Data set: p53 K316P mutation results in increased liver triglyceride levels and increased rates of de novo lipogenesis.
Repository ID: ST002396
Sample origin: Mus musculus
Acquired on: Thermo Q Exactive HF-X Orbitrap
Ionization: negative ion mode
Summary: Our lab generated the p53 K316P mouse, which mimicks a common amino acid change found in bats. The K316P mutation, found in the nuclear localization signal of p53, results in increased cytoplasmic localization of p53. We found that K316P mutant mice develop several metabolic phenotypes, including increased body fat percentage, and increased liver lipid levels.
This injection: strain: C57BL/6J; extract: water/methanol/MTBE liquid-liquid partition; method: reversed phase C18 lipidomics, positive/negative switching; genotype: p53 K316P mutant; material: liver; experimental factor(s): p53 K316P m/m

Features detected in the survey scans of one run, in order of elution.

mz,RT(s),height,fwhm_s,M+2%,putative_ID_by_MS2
1430.024,603,1.0e7,5,33,C78H147N2O16P2-
772.530,603,9.5e6,7,-,
1472.070,603,4.3e6,7,50,
279.233,603,3.5e6,7,-,
782.498,603,3.4e6,9,-,
866.592,603,2.5e6,7,-,
737.585,603,1.8e6,9,-,
1624.156,603,1.7e6,9,-,
740.525,604,2.7e8,6,-,
840.577,604,3.4e7,6,-,
1456.040,604,1.4e7,5,47,
780.556,604,9.4e6,6,-,
1482.054,604,8.7e6,6,-,C82H151N2O16P2-
575.539,604,6.6e6,7,-,
529.534,604,6.3e6,6,-,
797.607,604,6.0e6,6,-,
1551.118,604,4.9e6,15,-,
730.540,604,3.9e6,8,-,
1536.103,604,3.6e6,5,57,
1510.085,604,3.3e6,5,-,
837.547,604,2.8e6,16,-,
773.535,605,3.9e7,9,12,
790.566,605,9.9e6,5,-,
808.513,605,3.7e6,8,-,
1506.056,605,3.4e6,8,-,
1512.098,605,2.9e6,5,-,
1553.056,605,2.4e6,7,-,
1487.090,605,2.3e6,5,-,
1601.151,605,1.4e6,6,-,
911.567,606,7.5e6,6,22,
265.148,606,2.4e6,16,-,
1508.068,606,1.4e6,8,-,
887.567,608,2.0e8,6,16,PI 38:3; C47H85O13P [M-H]-
955.555,608,1.8e6,5,-,
761.584,608,1.5e6,4,-,
838.598,609,1.4e7,6,-,
812.583,609,1.2e7,6,16,
778.577,609,4.9e6,6,-,
752.562,609,4.8e6,6,-,
1671.144,609,2.3e6,6,-,
